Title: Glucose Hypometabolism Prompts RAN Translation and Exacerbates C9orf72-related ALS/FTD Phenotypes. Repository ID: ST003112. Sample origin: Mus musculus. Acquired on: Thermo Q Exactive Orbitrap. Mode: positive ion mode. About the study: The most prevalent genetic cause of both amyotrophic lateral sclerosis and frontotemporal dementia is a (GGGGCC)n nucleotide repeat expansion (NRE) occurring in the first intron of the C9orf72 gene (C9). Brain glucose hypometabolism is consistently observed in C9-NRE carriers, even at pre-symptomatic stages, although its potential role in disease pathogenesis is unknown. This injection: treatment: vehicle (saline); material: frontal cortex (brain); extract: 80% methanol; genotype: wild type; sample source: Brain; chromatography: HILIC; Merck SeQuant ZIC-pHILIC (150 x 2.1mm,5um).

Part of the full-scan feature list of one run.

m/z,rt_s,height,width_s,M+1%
243.169,363,3.1e4,15,-
170.081,363,3.0e4,13,-
257.148,363,2.7e4,25,-
185.091,363,2.7e4,56,-
265.103,363,2.7e4,16,-
185.128,363,2.6e4,16,-
193.100,363,2.5e4,5,-
276.179,364,2.3e5,13,18
112.087,364,2.2e5,28,-
313.090,364,1.0e5,10,-
172.115,364,8.4e4,28,-
286.175,364,7.4e4,16,-
174.112,364,5.8e4,20,-
209.117,364,5.4e4,9,-
200.127,364,4.3e4,18,-
84.044,364,4.2e4,72,-
187.180,364,3.2e4,29,-
213.159,364,2.5e4,25,-
404.141,366,2.3e5,10,17
210.114,366,2.0e5,10,-
193.087,366,6.7e4,9,-
315.101,366,5.3e4,8,-
157.097,366,4.7e4,29,-
237.051,366,4.1e4,6,-
212.148,366,3.5e4,35,-
246.133,366,2.8e4,5,-
292.123,366,2.8e4,5,-
257.098,366,2.7e4,18,-
134.117,366,2.5e4,14,-
238.104,367,5.9e5,8,9
310.146,367,5.7e5,9,13
240.108,367,4.0e5,11,12
139.049,367,3.9e5,15,9
309.150,367,3.0e5,9,-
314.086,367,1.7e5,11,-
186.123,367,1.1e5,90,-
259.164,367,1.0e5,10,-
132.065,367,9.8e4,14,-
414.119,367,8.0e4,8,-
176.164,367,7.6e4,18,-
351.172,367,6.4e4,8,-
413.123,367,6.3e4,8,-
260.159,367,5.5e4,13,-
232.048,367,5.4e4,10,-
97.076,367,5.0e4,69,-
293.119,367,4.8e4,8,-
308.153,367,4.6e4,9,-
410.179,367,4.1e4,6,-
212.083,367,3.6e4,21,-
611.385,367,3.5e4,22,-
175.044,367,3.3e4,5,-
137.050,368,4.5e5,12,-
137.039,368,4.3e5,8,-
137.037,368,1.9e5,14,-
180.101,368,1.7e5,22,-
137.054,368,1.5e5,14,-
269.160,368,1.0e5,15,-
159.019,368,9.3e4,13,-
159.033,368,8.4e4,16,-
210.134,368,7.5e4,11,-
172.169,368,7.3e4,80,-
119.089,368,7.0e4,39,-
272.099,368,6.9e4,10,-
171.076,368,4.3e4,254,-
304.210,368,4.3e4,14,-
159.018,368,4.0e4,16,-
145.097,368,3.8e4,27,-
219.174,368,2.5e4,25,-
88.075,369,2.9e5,14,-
159.020,369,1.2e5,16,-
201.051,369,9.0e4,18,-
209.101,369,9.0e4,9,-
146.153,369,7.3e4,29,-
175.998,369,7.1e4,16,-
146.165,369,4.9e4,47,-
224.113,369,4.8e4,11,-
176.127,369,4.4e4,23,-
265.176,369,4.0e4,46,-
240.158,369,4.0e4,29,-
128.081,369,3.6e4,26,-
174.993,369,3.4e4,16,-
200.044,369,3.4e4,14,-
274.080,369,3.4e4,12,-
183.112,369,3.3e4,7,-
323.159,369,3.1e4,15,-
140.081,369,3.0e4,24,-
193.133,369,2.5e4,29,-
154.072,371,4.1e5,15,8
164.106,371,2.7e5,21,13
128.143,371,2.1e5,263,-
208.132,371,1.4e5,31,-
119.035,371,9.0e4,10,-
307.150,371,8.9e4,13,-
231.083,371,8.5e4,9,-
226.127,371,8.4e4,7,-
174.091,371,6.9e4,19,-
150.054,371,6.7e4,24,-
142.086,371,6.7e4,28,-
244.132,371,6.0e4,16,-
238.143,371,3.4e4,14,-
112.039,371,3.0e4,30,-
383.133,371,2.9e4,9,-
684.199,371,2.7e4,43,-
311.039,372,5.3e5,14,11
74.096,372,3.4e5,59,-
160.024,372,2.6e5,19,-
99.055,372,1.8e5,12,-
296.062,372,1.6e5,11,-
252.144,372,1.2e5,14,-
219.133,372,1.2e5,19,-
167.081,372,1.1e5,28,-
160.061,372,9.5e4,11,-
138.091,372,7.0e4,55,-
370.114,372,5.5e4,13,-
153.065,372,4.7e4,33,-
179.069,372,3.1e4,11,-
126.102,372,3.0e4,9,-
196.983,373,1.6e5,15,-
222.148,373,1.1e5,37,-
137.056,373,9.8e4,10,-
339.029,373,8.0e4,14,-
453.085,373,5.8e4,9,-
567.141,373,5.6e4,9,-
247.096,373,5.0e4,43,-
134.060,373,3.7e4,27,-
317.047,374,2.1e5,13,-
222.035,374,1.7e5,15,-
364.135,374,8.0e4,14,-
371.051,374,7.5e4,13,-
276.039,374,7.2e4,18,-
128.126,374,5.6e4,14,-
224.038,374,3.6e4,11,-
127.050,374,3.1e4,26,-
279.169,374,2.8e4,9,-
295.047,376,6.6e4,15,-
190.122,376,2.8e4,15,-
214.144,376,2.5e4,32,-
143.126,376,2.5e4,25,-
709.442,377,1.4e5,6,67
731.456,377,1.4e5,8,31
687.429,377,1.1e5,5,86
537.674,377,1.1e5,5,-
621.391,377,1.1e5,8,-
665.416,377,1.0e5,6,64
643.403,377,1.0e5,10,-
522.999,377,9.9e4,5,86
820.009,377,9.7e4,5,-
775.983,377,8.7e4,5,-
178.085,377,7.7e4,14,-
582.035,377,5.3e4,5,-
842.021,377,5.3e4,5,-
864.035,377,5.0e4,9,-
493.983,377,4.4e4,10,-
96.063,377,4.2e4,86,-
611.051,377,3.8e4,6,-
279.067,377,3.3e4,9,-
625.727,377,3.0e4,17,131
907.559,377,3.0e4,24,-
137.064,378,7.3e4,23,-
84.081,378,6.9e4,42,-
386.116,378,4.3e4,8,-
392.096,378,3.2e4,15,-
127.122,379,5.8e5,15,-
112.050,379,2.6e5,24,-
184.056,379,7.9e4,18,-
202.991,379,7.8e4,20,-
240.133,379,5.4e4,12,-
131.117,379,3.2e4,26,-
217.104,379,3.1e4,22,-
122.096,381,4.3e5,25,10
165.102,381,2.4e5,19,13
121.072,381,2.2e5,9,-
186.091,381,1.0e5,18,-
176.139,381,8.4e4,21,-
185.107,381,8.0e4,23,-
280.128,381,4.2e4,22,-
115.123,381,2.9e4,21,-
537.164,381,2.5e4,24,-
228.097,382,1.3e5,20,10
200.033,383,2.1e5,18,-
250.079,383,5.7e4,15,-
364.206,383,5.4e4,27,-
219.039,383,4.8e4,14,-
260.066,383,4.2e4,12,-
156.101,383,3.4e4,55,-
218.965,383,3.0e4,8,-
140.070,383,2.9e4,24,-
202.154,385,3.7e5,9,11
241.060,385,1.6e5,17,-
286.150,385,8.3e4,15,-
203.062,385,6.2e4,14,-
244.111,385,5.2e4,19,-
225.082,385,5.0e4,18,-
244.088,385,3.1e4,12,-
121.039,385,2.9e4,6,-
149.107,386,1.2e5,27,-
100.039,386,2.6e4,19,-
180.129,386,2.6e4,12,-
363.704,387,1.3e5,24,-
83.063,387,2.6e4,10,-
139.097,389,2.8e5,12,8
189.123,389,1.1e5,14,-
161.117,389,3.2e4,44,-
185.164,390,1.7e5,200,-
109.076,390,3.3e4,22,-
243.169,391,4.1e5,10,13
270.147,391,5.4e4,8,-
256.096,391,3.4e4,9,-
297.143,391,2.8e4,9,-
150.077,391,2.5e4,6,-
118.065,392,2.4e5,14,11
144.080,392,2.4e5,13,11
401.249,392,1.0e5,13,-
174.098,392,9.5e4,9,-
167.083,392,8.9e4,9,-
149.059,392,8.9e4,15,-
186.098,392,6.0e4,13,-
222.128,392,5.9e4,8,-
139.086,392,4.7e4,50,-
292.052,392,4.0e4,14,-
107.049,392,3.9e4,11,-
142.097,392,3.2e4,9,-
121.077,392,3.0e4,5,-
158.081,392,3.0e4,28,-
192.101,392,2.8e4,12,-
210.049,394,4.4e5,14,12
302.123,394,2.7e5,10,20
103.054,394,9.9e4,13,-
155.117,394,9.6e4,103,-
131.049,394,9.4e4,10,-
226.023,394,5.5e4,14,-
106.045,394,4.0e4,26,-
215.138,394,3.9e4,13,-
246.144,394,3.5e4,9,-
327.061,394,2.8e4,11,-
177.110,394,2.8e4,17,-
212.102,395,7.8e4,9,-
397.109,395,6.7e4,11,-
161.107,395,4.5e4,11,-
127.061,395,4.3e4,13,-
552.684,395,3.8e4,23,-
393.295,395,3.5e4,8,-
232.090,395,2.7e4,13,-
190.085,396,1.3e5,13,-
169.060,396,8.0e4,15,-
251.075,396,5.0e4,11,-
227.138,396,4.3e4,11,-
148.075,396,3.0e4,9,-
151.144,397,3.7e5,9,-
117.102,397,7.0e4,24,-
141.102,397,5.2e4,19,-
167.117,397,4.8e4,29,-
144.927,397,4.2e4,29,-
842.021,397,3.9e4,4,-
119.125,399,2.1e5,8,-
146.980,399,1.5e5,30,-
100.111,399,8.8e4,18,-
522.999,399,5.8e4,11,-
204.063,399,4.2e4,5,-
176.106,400,3.5e5,18,-
128.953,400,1.7e5,24,-
132.096,400,1.3e5,8,-
322.909,400,6.8e4,10,-
204.105,401,3.9e5,14,-
226.104,401,3.8e5,14,-
222.004,401,9.1e4,10,-
185.064,401,6.8e4,15,-
407.237,403,1.8e5,9,-
230.093,403,7.2e4,23,-
137.070,403,6.3e4,33,-
258.067,403,5.3e4,11,-
85.028,404,3.7e5,7,-
132.096,404,2.4e5,16,-
102.091,404,1.2e5,16,-
169.079,404,7.6e4,14,-
113.107,404,6.3e4,16,-
85.028,405,4.3e5,4,-
145.049,405,4.2e5,13,-
176.065,405,2.2e5,10,-
133.071,405,7.8e4,11,-
179.063,405,6.2e4,10,-
243.059,406,2.9e5,9,-
112.075,406,1.1e5,17,-
268.139,406,1.0e5,12,-
204.138,408,4.0e5,14,-
205.104,408,2.2e5,12,-
106.086,408,7.6e4,14,-
217.091,408,5.6e4,9,-
289.135,408,4.9e4,9,-
146.018,408,4.8e4,6,-
88.112,409,1.2e5,16,-
132.108,409,1.1e5,9,-
204.149,409,8.5e4,19,-
112.050,410,1.9e5,12,-
80.049,410,1.0e5,107,-
156.076,410,6.0e4,16,-
79.989,410,5.2e4,10,-
284.098,410,4.6e4,9,-
731.455,410,4.3e4,36,-
153.065,410,2.5e4,15,-
118.081,411,2.6e5,4,-
191.048,411,2.6e5,12,-
160.096,411,1.6e5,12,-
186.112,411,1.0e5,14,-
115.086,411,8.2e4,21,-
427.106,411,5.8e4,5,-
139.122,411,5.4e4,7,-
134.081,411,5.4e4,10,-
184.063,411,4.1e4,7,-
180.137,411,3.7e4,5,-
313.050,413,2.6e5,25,-
321.201,413,2.2e5,10,19
217.117,413,1.7e5,11,-
154.086,413,1.2e5,19,-
166.097,413,1.1e5,105,-
174.148,413,1.0e5,25,-
152.056,413,9.9e4,11,-
150.091,413,8.0e4,17,-
239.099,413,7.7e4,11,-
354.077,413,5.5e4,6,-
275.170,413,5.3e4,7,-
300.119,413,5.2e4,9,-
537.674,413,5.0e4,10,-
380.129,413,4.4e4,6,-
309.048,413,3.4e4,7,-
112.112,414,8.5e4,12,-
124.075,414,7.1e4,17,-
224.127,414,7.1e4,27,-
193.154,414,6.2e4,9,-
118.072,414,5.8e4,13,-
122.059,414,4.0e4,9,-
140.070,414,3.5e4,83,-
603.112,414,3.4e4,7,-
235.164,415,5.2e5,9,-
288.190,415,1.1e5,13,-
208.153,415,1.0e5,15,-
395.042,415,7.6e4,7,-
144.065,415,6.8e4,10,-
137.059,415,5.0e4,5,-
274.142,415,4.9e4,27,-
182.047,415,4.8e4,11,-
329.024,415,4.7e4,10,-
127.050,415,4.2e4,15,-
156.101,415,2.6e4,10,-
102.091,416,4.9e5,20,-
140.068,416,2.6e5,12,-
108.080,416,1.7e5,27,-
581.130,416,1.7e5,15,-
439.191,416,7.5e4,17,-
386.165,416,7.4e4,9,-
408.147,416,2.7e4,9,-
119.083,417,3.9e5,11,-
218.138,417,2.2e5,11,-
372.150,417,2.0e5,12,-
137.052,417,1.5e5,15,-
502.156,417,1.5e5,13,12
370.170,417,1.4e5,10,-
269.106,417,1.4e5,26,-
382.145,417,1.2e5,17,-
177.136,417,1.1e5,11,-
292.066,417,9.7e4,20,-
175.107,417,8.7e4,11,-
139.052,417,8.3e4,16,-
137.037,417,7.9e4,16,-
250.050,417,5.2e4,10,-
97.039,417,5.1e4,10,-
536.182,417,4.5e4,7,-
209.091,417,4.4e4,12,-
137.033,417,3.0e4,11,-
575.122,419,5.0e5,12,23
270.084,419,3.5e5,15,-
255.144,419,1.1e5,18,-
196.096,419,6.9e4,10,-
849.208,419,6.5e4,11,-
641.139,419,5.5e4,12,-
134.026,419,5.4e4,9,-
453.185,419,4.0e4,6,-
510.179,420,3.3e5,10,20
461.208,420,2.0e5,7,-
118.093,420,1.3e5,13,-
307.121,420,1.2e5,15,-
184.096,420,1.2e5,11,-
172.152,420,1.2e5,22,-
119.035,420,8.1e4,8,-
160.061,420,6.7e4,12,-
201.159,420,6.5e4,11,-
209.128,420,6.1e4,7,-
311.126,420,5.8e4,10,-
156.138,420,5.6e4,21,-
127.061,420,4.4e4,26,-
118.119,420,3.9e4,8,-
405.157,420,2.6e4,9,-
202.107,421,2.5e5,11,-
258.073,421,2.4e5,8,-
293.074,421,1.3e5,17,-
373.060,421,1.2e5,17,-
567.134,421,9.5e4,7,-
480.173,421,8.9e4,16,-
342.176,421,6.2e4,12,-
221.091,421,5.3e4,13,-
